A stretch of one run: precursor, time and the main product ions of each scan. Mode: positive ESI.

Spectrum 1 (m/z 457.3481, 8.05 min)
ion at 85.0310, 92
ion at 184.0731, 65
ion at 397.3285, 39
ion at 454.3368, 39
ion at 455.3300, 50
ion at 457.3503, 999

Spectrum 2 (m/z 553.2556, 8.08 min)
ion at 419.1782, 66
ion at 420.1823, 23
ion at 478.3252, 23
ion at 553.2567, 999

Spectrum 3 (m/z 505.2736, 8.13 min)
ion at 156.0750, 24
ion at 419.1681, 42
ion at 420.1727, 29
ion at 465.2338, 28
ion at 502.3806, 48
ion at 505.2722, 999

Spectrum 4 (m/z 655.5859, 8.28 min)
ion at 337.2701, 113
ion at 338.2761, 53
ion at 339.2853, 999
ion at 340.2914, 174
ion at 341.2971, 46
ion at 371.2654, 60
ion at 519.2535, 51
ion at 652.3942, 148
ion at 653.3318, 52
ion at 653.4089, 580

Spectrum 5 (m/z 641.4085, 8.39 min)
ion at 184.0715, 22
ion at 301.2141, 27
ion at 341.3036, 11
ion at 505.2759, 25
ion at 638.3823, 19
ion at 638.4728, 11
ion at 639.3180, 17
ion at 639.3939, 206
ion at 641.4078, 999

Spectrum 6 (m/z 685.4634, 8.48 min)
ion at 184.0721, 34
ion at 317.2106, 40
ion at 319.2189, 11
ion at 333.2029, 23
ion at 335.2182, 23
ion at 337.2776, 15
ion at 353.2261, 15
ion at 373.2357, 27
ion at 375.2474, 13
ion at 391.2478, 34
ion at 409.2574, 16
ion at 682.4393, 21
ion at 683.4410, 40
ion at 683.9445, 11
ion at 685.4647, 999

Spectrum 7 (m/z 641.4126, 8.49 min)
ion at 184.0725, 16
ion at 389.2469, 16
ion at 505.2739, 39
ion at 505.3314, 15
ion at 638.3890, 22
ion at 638.4357, 27
ion at 639.3953, 178
ion at 639.4742, 17
ion at 641.4122, 999

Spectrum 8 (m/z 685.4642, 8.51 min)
ion at 184.0737, 31
ion at 317.2048, 18
ion at 327.2277, 25
ion at 333.2017, 23
ion at 335.2174, 25
ion at 337.2749, 14
ion at 353.2253, 10
ion at 373.2373, 16
ion at 389.2287, 17
ion at 391.2430, 25
ion at 409.2640, 14
ion at 585.3680, 11
ion at 682.4282, 21
ion at 683.4348, 66
ion at 683.6964, 22
ion at 683.9318, 15
ion at 685.4645, 999

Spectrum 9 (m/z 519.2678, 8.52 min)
ion at 184.0739, 87
ion at 381.3006, 48
ion at 516.3527, 35
ion at 517.3020, 34
ion at 517.3486, 145
ion at 519.2614, 999

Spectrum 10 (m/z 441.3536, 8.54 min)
ion at 71.0875, 42
ion at 385.2221, 32
ion at 438.4429, 37
ion at 438.5042, 732
ion at 439.3071, 33
ion at 439.5058, 360
ion at 441.3540, 999

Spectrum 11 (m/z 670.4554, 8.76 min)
ion at 184.0724, 38
ion at 311.2543, 34
ion at 667.4191, 68
ion at 667.5031, 22
ion at 668.4161, 35
ion at 668.4702, 21
ion at 670.4547, 999

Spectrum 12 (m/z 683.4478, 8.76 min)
ion at 184.0726, 40
ion at 317.2061, 45
ion at 319.2261, 36
ion at 333.2025, 40
ion at 373.2339, 48
ion at 389.2314, 61
ion at 447.2969, 50
ion at 505.2741, 32
ion at 667.4457, 32
ion at 680.4365, 65
ion at 683.4487, 999

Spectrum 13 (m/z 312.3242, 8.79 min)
ion at 88.0772, 167
ion at 312.3249, 999

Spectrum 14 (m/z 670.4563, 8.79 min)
ion at 184.0714, 61
ion at 311.2561, 91
ion at 667.4284, 105
ion at 667.5015, 76
ion at 668.4412, 51
ion at 668.5005, 40
ion at 670.4566, 999

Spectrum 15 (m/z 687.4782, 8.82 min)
ion at 184.0717, 201
ion at 333.2021, 41
ion at 375.2432, 28
ion at 389.2095, 29
ion at 447.2897, 29
ion at 683.4354, 30
ion at 684.4509, 173
ion at 685.4611, 484
ion at 687.4786, 999

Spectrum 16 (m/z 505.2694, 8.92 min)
ion at 119.0856, 71
ion at 145.0988, 97
ion at 419.1642, 38
ion at 503.4080, 114
ion at 505.2701, 999

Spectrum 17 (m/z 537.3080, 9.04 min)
ion at 497.2738, 33
ion at 534.3158, 283
ion at 534.4290, 34
ion at 535.3244, 172
ion at 535.3886, 54
ion at 537.3091, 999

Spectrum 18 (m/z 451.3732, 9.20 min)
ion at 142.8319, 62
ion at 242.2813, 67
ion at 451.3730, 999

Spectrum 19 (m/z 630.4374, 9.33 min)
ion at 104.1071, 373
ion at 146.9801, 148
ion at 226.9496, 55
ion at 425.3949, 89
ion at 429.3206, 93
ion at 571.3685, 999
ion at 572.3725, 313

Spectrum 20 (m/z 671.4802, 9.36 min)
ion at 131.0880, 10
ion at 184.0701, 82
ion at 333.1995, 14
ion at 335.2165, 108
ion at 336.2175, 24
ion at 337.2742, 15
ion at 391.2426, 52
ion at 392.2462, 10
ion at 429.3331, 12
ion at 507.4034, 16
ion at 559.3869, 11
ion at 561.3678, 16
ion at 668.4526, 28
ion at 668.7675, 67
ion at 669.1055, 101
ion at 669.4609, 167
ion at 669.7820, 19
ion at 671.4814, 999

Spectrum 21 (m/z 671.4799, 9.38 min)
ion at 177.1095, 8
ion at 184.0700, 92
ion at 313.2657, 11
ion at 333.1972, 11
ion at 335.2142, 77
ion at 336.2241, 11
ion at 337.2645, 13
ion at 391.2423, 29
ion at 392.2467, 9
ion at 507.3961, 9
ion at 668.3541, 9
ion at 668.4514, 31
ion at 668.6874, 8
ion at 668.7676, 71
ion at 669.1010, 83
ion at 669.4579, 153
ion at 669.7719, 28
ion at 671.4797, 999

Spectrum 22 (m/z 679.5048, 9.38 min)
ion at 184.0705, 144
ion at 185.0735, 21
ion at 313.2648, 15
ion at 367.2400, 47
ion at 368.2413, 17
ion at 423.2664, 29
ion at 654.7618, 12
ion at 676.1813, 14
ion at 676.4012, 19
ion at 676.4587, 14
ion at 676.5515, 14
ion at 677.4638, 85
ion at 677.5240, 38
ion at 679.5070, 999

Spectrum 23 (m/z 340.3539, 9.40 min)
ion at 88.0762, 152
ion at 184.0692, 11
ion at 270.3134, 7
ion at 338.3411, 36
ion at 340.3538, 999

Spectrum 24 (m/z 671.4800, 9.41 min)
ion at 184.0700, 82
ion at 311.2565, 15
ion at 335.2169, 73
ion at 336.2202, 12
ion at 337.2715, 15
ion at 391.2415, 39
ion at 447.2897, 11
ion at 656.2321, 13
ion at 668.4497, 30
ion at 668.7169, 14
ion at 668.7712, 78
ion at 669.1009, 138
ion at 669.4515, 130
ion at 669.7644, 23
ion at 671.4807, 999

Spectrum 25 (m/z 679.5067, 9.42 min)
ion at 184.0708, 559
ion at 185.0744, 32
ion at 367.2446, 93
ion at 423.2642, 57
ion at 659.1101, 33
ion at 676.1913, 36
ion at 676.4951, 75
ion at 677.3457, 43
ion at 677.4616, 159
ion at 679.5075, 999

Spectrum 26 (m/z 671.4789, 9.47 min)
ion at 184.0713, 11
ion at 335.2172, 77
ion at 336.2193, 19
ion at 337.2717, 10
ion at 391.2384, 28
ion at 392.2424, 6
ion at 531.3594, 6
ion at 571.3967, 6
ion at 668.4543, 11
ion at 668.7697, 16
ion at 669.1055, 11
ion at 669.4526, 32
ion at 669.7749, 5
ion at 671.4796, 999

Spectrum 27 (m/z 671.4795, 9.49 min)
ion at 184.0719, 14
ion at 186.1222, 5
ion at 335.2159, 68
ion at 336.2216, 12
ion at 337.2698, 17
ion at 391.2433, 32
ion at 392.2440, 7
ion at 531.3586, 10
ion at 532.3681, 7
ion at 545.3777, 5
ion at 571.3916, 8
ion at 668.7652, 10
ion at 669.1015, 8
ion at 669.4600, 19
ion at 671.4794, 999

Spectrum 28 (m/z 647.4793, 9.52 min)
ion at 142.9355, 15
ion at 164.9210, 55
ion at 231.9341, 11
ion at 232.9045, 27
ion at 313.2630, 12
ion at 333.2058, 11
ion at 334.2070, 16
ion at 335.2140, 81
ion at 336.2173, 14
ion at 391.2411, 47
ion at 644.0961, 30
ion at 644.3089, 10
ion at 644.3713, 15
ion at 644.4468, 138
ion at 644.7589, 36
ion at 645.0933, 16
ion at 645.4621, 191
ion at 647.4804, 999

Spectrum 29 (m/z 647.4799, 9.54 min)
ion at 142.9380, 50
ion at 164.9192, 132
ion at 232.9015, 48
ion at 333.2006, 44
ion at 335.2164, 80
ion at 390.2292, 23
ion at 391.2506, 27
ion at 643.4478, 22
ion at 644.0926, 84
ion at 644.4479, 375
ion at 644.7604, 78
ion at 645.3874, 33
ion at 645.4614, 366
ion at 647.4802, 999

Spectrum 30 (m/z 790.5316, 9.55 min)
ion at 120.9652, 183
ion at 146.9781, 153
ion at 164.0055, 537
ion at 184.0709, 999
ion at 341.2991, 138
ion at 603.5251, 124
ion at 627.5275, 221
ion at 649.5096, 632
ion at 650.5161, 336
ion at 651.5248, 240
ion at 747.4859, 410
ion at 748.4905, 138
ion at 786.5306, 226
ion at 787.0367, 751
ion at 787.5364, 482
ion at 788.0375, 200
ion at 788.5350, 130
ion at 790.5295, 706

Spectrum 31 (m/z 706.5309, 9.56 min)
ion at 124.9989, 16
ion at 184.0706, 999
ion at 185.0745, 62
ion at 186.0752, 21
ion at 226.9493, 11
ion at 355.0691, 20
ion at 679.4523, 11
ion at 702.7919, 43
ion at 703.1261, 60
ion at 703.4680, 54
ion at 703.7954, 39
ion at 704.5102, 22
ion at 704.7662, 12
ion at 706.5246, 124

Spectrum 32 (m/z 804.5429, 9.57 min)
ion at 86.0981, 76
ion at 146.9801, 513
ion at 164.9909, 43
ion at 184.0707, 999
ion at 185.0749, 48
ion at 313.2712, 68
ion at 489.2321, 36
ion at 599.4962, 91
ion at 600.4998, 46
ion at 621.4808, 571
ion at 622.4824, 193
ion at 623.4911, 114
ion at 624.5010, 37
ion at 745.4707, 338
ion at 746.4725, 191
ion at 747.4786, 103
ion at 748.4899, 42
ion at 804.5442, 528

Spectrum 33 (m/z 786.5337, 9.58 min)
ion at 120.9636, 26
ion at 124.9982, 21
ion at 146.9802, 49
ion at 164.0060, 60
ion at 184.0708, 999
ion at 185.0737, 119
ion at 599.4890, 25
ion at 600.4927, 22
ion at 627.5303, 19
ion at 649.5095, 88
ion at 650.5133, 27
ion at 724.4789, 31
ion at 747.4849, 49
ion at 782.5541, 27
ion at 783.4703, 18
ion at 783.5590, 89
ion at 784.5726, 58
ion at 786.5347, 226

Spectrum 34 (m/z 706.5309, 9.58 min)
ion at 86.0957, 17
ion at 124.9995, 15
ion at 164.9025, 14
ion at 184.0703, 999
ion at 185.0716, 65
ion at 226.9483, 13
ion at 702.7944, 31
ion at 703.1232, 74
ion at 703.4646, 68
ion at 703.8012, 26
ion at 704.1320, 21
ion at 704.4807, 18
ion at 704.5098, 21
ion at 706.5283, 86

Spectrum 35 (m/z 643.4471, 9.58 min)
ion at 164.9175, 248
ion at 265.0971, 63
ion at 311.2446, 65
ion at 313.2760, 65
ion at 333.2003, 222
ion at 335.2135, 123
ion at 389.2310, 124
ion at 639.7496, 64
ion at 640.0868, 63
ion at 640.4532, 76
ion at 641.4154, 78
ion at 641.4752, 117
ion at 643.4489, 999

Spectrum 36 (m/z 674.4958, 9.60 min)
ion at 184.0708, 100
ion at 335.2161, 140
ion at 336.2191, 19
ion at 391.2389, 77
ion at 392.2486, 27
ion at 532.3645, 18
ion at 671.4767, 999
ion at 672.3696, 37
ion at 672.4115, 32
ion at 672.4822, 402
ion at 674.4991, 593

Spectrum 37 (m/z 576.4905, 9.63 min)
ion at 142.9369, 45
ion at 164.9181, 148
ion at 573.4811, 21
ion at 574.4770, 26
ion at 576.4909, 999

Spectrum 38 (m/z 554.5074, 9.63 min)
ion at 107.0827, 23
ion at 121.1017, 23
ion at 142.9364, 714
ion at 144.9320, 27
ion at 160.9491, 31
ion at 252.2659, 120
ion at 253.2722, 34
ion at 264.2649, 999
ion at 265.2674, 185
ion at 282.2747, 243
ion at 283.2796, 60
ion at 488.4823, 26
ion at 518.4868, 34
ion at 519.4830, 20
ion at 536.4979, 66
ion at 537.5048, 35
ion at 551.6232, 53
ion at 552.3345, 22

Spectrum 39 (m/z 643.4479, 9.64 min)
ion at 142.9352, 49
ion at 164.9183, 168
ion at 227.1262, 53
ion at 232.9049, 44
ion at 313.2762, 45
ion at 333.1974, 130
ion at 335.2081, 38
ion at 389.2304, 71
ion at 576.4874, 128
ion at 577.4939, 59
ion at 641.4403, 47
ion at 641.4761, 64
ion at 643.4476, 999

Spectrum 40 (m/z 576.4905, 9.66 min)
ion at 142.9370, 243
ion at 164.9182, 770
ion at 573.4423, 60
ion at 573.4883, 170
ion at 574.4803, 131
ion at 576.4893, 999

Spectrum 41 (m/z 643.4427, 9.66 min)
ion at 164.9189, 211
ion at 227.1253, 65
ion at 232.9025, 102
ion at 277.2105, 51
ion at 313.2689, 97
ion at 333.2029, 101
ion at 335.2161, 212
ion at 389.2220, 79
ion at 537.3644, 47
ion at 576.4913, 78
ion at 611.4227, 45
ion at 640.3973, 42
ion at 640.5015, 50
ion at 641.4721, 48
ion at 643.4456, 999

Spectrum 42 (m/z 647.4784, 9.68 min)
ion at 115.9638, 10
ion at 142.9361, 30
ion at 164.9179, 92
ion at 232.9036, 47
ion at 313.2700, 18
ion at 335.2139, 86
ion at 336.2215, 20
ion at 391.2376, 28
ion at 392.2437, 12
ion at 644.0900, 51
ion at 644.4310, 115
ion at 644.5311, 12
ion at 644.7564, 66
ion at 645.0939, 22
ion at 645.3676, 12
ion at 645.4592, 66
ion at 645.5317, 10
ion at 647.4781, 999

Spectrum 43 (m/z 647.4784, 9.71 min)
ion at 142.9374, 27
ion at 164.9178, 77
ion at 232.9040, 33
ion at 313.2652, 21
ion at 335.2142, 92
ion at 391.2385, 38
ion at 392.2468, 9
ion at 519.3676, 10
ion at 576.4961, 10
ion at 644.0890, 71
ion at 644.4264, 149
ion at 644.7585, 65
ion at 645.0914, 60
ion at 645.3683, 18
ion at 645.4568, 34
ion at 647.4780, 999

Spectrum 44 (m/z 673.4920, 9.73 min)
ion at 184.0735, 13
ion at 333.1958, 29
ion at 334.2018, 18
ion at 335.2151, 59
ion at 336.2192, 20
ion at 339.2839, 10
ion at 340.2884, 8
ion at 359.2128, 7
ion at 389.2210, 15
ion at 391.1892, 7
ion at 391.2398, 34
ion at 392.2472, 11
ion at 563.3788, 9
ion at 604.5203, 14
ion at 669.4616, 12
ion at 670.4626, 275
ion at 671.4740, 168
ion at 673.4931, 999

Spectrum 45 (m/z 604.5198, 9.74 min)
ion at 184.0697, 83
ion at 277.2056, 46
ion at 313.2624, 35
ion at 601.4484, 82
ion at 602.4254, 47
ion at 602.5099, 77
ion at 604.5193, 999

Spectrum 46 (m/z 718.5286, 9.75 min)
ion at 83.0856, 37
ion at 109.1018, 31
ion at 164.9187, 57
ion at 184.0694, 207
ion at 232.9040, 67
ion at 239.2333, 60
ion at 264.2642, 87
ion at 265.2488, 95
ion at 282.2733, 43
ion at 308.2887, 49
ion at 577.5118, 999
ion at 578.5160, 429
ion at 579.5157, 74
ion at 647.4778, 87
ion at 715.5050, 141
ion at 716.5107, 52
ion at 716.7963, 40
ion at 718.5210, 32

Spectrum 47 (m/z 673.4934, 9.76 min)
ion at 184.0694, 11
ion at 334.2086, 8
ion at 335.2128, 60
ion at 336.2192, 10
ion at 339.2841, 9
ion at 391.2002, 15
ion at 391.2386, 25
ion at 545.3809, 10
ion at 563.3821, 11
ion at 669.4492, 13
ion at 670.4646, 97
ion at 671.4022, 10
ion at 671.4744, 101
ion at 673.4918, 999

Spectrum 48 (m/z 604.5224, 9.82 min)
ion at 104.1051, 57
ion at 184.0724, 54
ion at 470.3355, 59
ion at 473.3098, 57
ion at 600.7208, 45
ion at 601.4377, 762
ion at 602.4430, 337
ion at 602.5022, 314
ion at 604.5192, 999

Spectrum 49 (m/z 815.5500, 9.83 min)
ion at 146.9799, 93
ion at 164.0065, 42
ion at 184.0702, 929
ion at 207.9966, 138
ion at 463.2083, 33
ion at 605.5515, 38
ion at 627.5314, 36
ion at 631.5024, 38
ion at 637.4702, 60
ion at 753.4762, 33
ion at 755.4878, 90
ion at 756.4924, 53
ion at 761.4625, 63
ion at 780.5378, 41
ion at 806.5558, 31
ion at 812.5047, 225
ion at 813.5165, 165
ion at 815.5525, 999

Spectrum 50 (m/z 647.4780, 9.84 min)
ion at 142.9342, 8
ion at 164.9181, 47
ion at 232.9024, 14
ion at 313.2671, 26
ion at 333.1988, 33
ion at 334.2050, 10
ion at 335.2145, 70
ion at 336.2195, 21
ion at 389.2256, 21
ion at 391.2414, 49
ion at 392.2446, 10
ion at 507.3557, 18
ion at 576.4938, 16
ion at 644.4240, 9
ion at 644.4542, 12
ion at 644.5173, 8
ion at 645.4618, 620
ion at 647.4771, 999

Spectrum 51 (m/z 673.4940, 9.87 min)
ion at 335.2139, 69
ion at 336.2183, 19
ion at 339.2813, 11
ion at 391.2390, 31
ion at 392.2405, 7
ion at 533.3755, 15
ion at 573.4116, 6
ion at 670.4700, 6
ion at 671.4782, 48
ion at 673.4937, 999

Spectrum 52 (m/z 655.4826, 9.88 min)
ion at 119.0854, 13
ion at 319.2179, 36
ion at 337.2688, 16
ion at 375.2448, 23
ion at 518.3230, 9
ion at 637.4625, 12
ion at 653.4661, 19
ion at 653.7594, 12
ion at 653.9120, 10
ion at 655.4821, 999

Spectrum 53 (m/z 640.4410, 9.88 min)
ion at 145.0988, 45
ion at 164.9174, 40
ion at 265.9563, 34
ion at 293.2075, 147
ion at 294.2148, 30
ion at 313.2730, 108
ion at 333.2013, 65
ion at 389.2249, 49
ion at 605.4623, 50
ion at 638.7341, 28
ion at 640.4380, 999

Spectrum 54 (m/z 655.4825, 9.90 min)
ion at 319.2186, 72
ion at 337.2667, 20
ion at 375.2443, 31
ion at 653.4518, 44
ion at 655.4835, 999

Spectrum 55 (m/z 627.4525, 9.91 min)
ion at 216.9169, 29
ion at 226.9501, 26
ion at 293.2005, 20
ion at 314.2687, 22
ion at 317.2029, 112
ion at 318.2071, 31
ion at 373.2286, 45
ion at 457.3577, 32
ion at 571.3694, 29
ion at 624.0266, 221
ion at 625.0278, 48
ion at 625.4096, 35
ion at 627.4539, 999

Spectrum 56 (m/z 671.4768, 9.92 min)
ion at 277.2140, 6
ion at 283.2655, 6
ion at 333.1992, 62
ion at 334.2021, 17
ion at 335.2135, 48
ion at 339.2846, 35
ion at 359.2119, 7
ion at 389.2261, 42
ion at 390.2292, 9
ion at 391.2382, 31
ion at 392.2455, 9
ion at 533.3737, 16
ion at 559.3969, 7
ion at 573.4114, 10
ion at 649.0980, 7
ion at 668.1047, 7
ion at 669.4603, 22
ion at 671.4770, 999

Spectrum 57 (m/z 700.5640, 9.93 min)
ion at 146.9808, 85
ion at 184.0706, 390
ion at 226.9462, 143
ion at 252.2630, 59
ion at 264.2654, 999
ion at 265.2682, 133
ion at 282.2769, 117
ion at 312.2907, 75
ion at 502.4976, 60
ion at 520.5007, 148
ion at 521.5097, 57
ion at 682.5532, 71
ion at 697.4883, 531
ion at 697.7882, 166
ion at 698.1214, 78
ion at 698.4980, 366
ion at 698.5602, 109
ion at 700.5745, 512

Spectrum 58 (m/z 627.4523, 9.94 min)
ion at 158.9629, 35
ion at 184.8810, 32
ion at 216.9250, 38
ion at 226.9457, 57
ion at 291.1863, 37
ion at 317.2031, 128
ion at 373.2310, 48
ion at 540.9989, 31
ion at 542.0014, 30
ion at 624.0240, 324
ion at 624.4026, 54
ion at 625.0355, 76
ion at 627.4515, 999

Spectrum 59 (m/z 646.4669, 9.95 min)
ion at 142.9362, 62
ion at 164.9188, 211
ion at 232.9064, 109
ion at 314.2748, 48
ion at 333.2003, 282
ion at 334.2007, 93
ion at 389.2250, 178
ion at 390.2294, 70
ion at 574.4648, 36
ion at 575.4776, 196
ion at 576.4935, 34
ion at 643.4169, 45
ion at 643.4917, 161
ion at 643.7571, 42
ion at 644.5161, 69
ion at 646.4681, 999

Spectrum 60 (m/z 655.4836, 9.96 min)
ion at 158.9622, 17
ion at 226.9527, 20
ion at 317.2022, 49
ion at 319.2192, 35
ion at 373.2294, 45
ion at 634.7541, 15
ion at 653.3192, 20
ion at 653.4664, 999
ion at 653.5684, 14
ion at 655.4812, 330

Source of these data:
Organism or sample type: Mus musculus
Instrument: impact
Preparation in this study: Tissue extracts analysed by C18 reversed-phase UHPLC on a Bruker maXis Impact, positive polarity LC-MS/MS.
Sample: method: C18 RP-UHPLC positive maXis Impact; material: cervix; treatment: Candida colonization
Keywords: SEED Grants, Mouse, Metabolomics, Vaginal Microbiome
